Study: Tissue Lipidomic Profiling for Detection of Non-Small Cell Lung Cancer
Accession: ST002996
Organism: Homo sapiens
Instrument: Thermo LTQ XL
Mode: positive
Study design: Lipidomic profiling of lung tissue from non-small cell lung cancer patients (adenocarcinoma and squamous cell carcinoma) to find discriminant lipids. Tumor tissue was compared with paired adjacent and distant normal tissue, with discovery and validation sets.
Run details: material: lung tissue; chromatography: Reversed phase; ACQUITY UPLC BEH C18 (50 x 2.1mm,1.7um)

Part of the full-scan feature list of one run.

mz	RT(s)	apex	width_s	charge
800.615	583	3.2e7	20	-
782.568	583	2.1e7	46	-
838.631	586	2.4e8	19	1
758.569	586	5.2e7	45	1
703.574	586	3.6e7	39	1
784.584	586	2.3e7	41	1
827.663	586	2.0e7	23	1
794.568	590	3.0e7	20	1
610.540	593	3.2e7	17	1
676.527	593	2.5e7	22	1
770.568	594	4.9e7	24	1
121.122	594	1.3e7	36	-
636.556	597	3.0e7	20	1
752.559	604	7.6e8	26	1
702.543	607	3.9e8	23	1
732.554	609	1.9e7	53	-
566.550	611	5.4e7	18	1
548.540	611	3.9e7	17	1
728.558	614	1.1e8	14	1
762.601	618	1.4e9	16	1
121.122	622	1.2e7	14	-
759.637	624	4.4e8	22	1
788.617	630	1.7e9	39	1
811.669	640	8.4e8	41	1
785.653	640	2.7e8	35	1
796.584	640	7.7e7	20	1
121.122	645	1.2e7	16	-
814.631	647	1.0e8	38	1
840.646	649	1.5e7	50	-
816.637	651	1.6e7	41	-
778.574	653	3.9e7	23	1
121.122	654	1.3e7	7	-
721.593	658	1.2e7	48	-
121.122	660	1.4e7	7	-
796.620	660	1.2e7	49	-
790.560	661	8.4e7	73	1
837.683	666	2.5e7	45	-
736.575	666	2.0e7	131	-
720.553	666	1.9e7	23	-
121.122	666	1.6e7	14	-
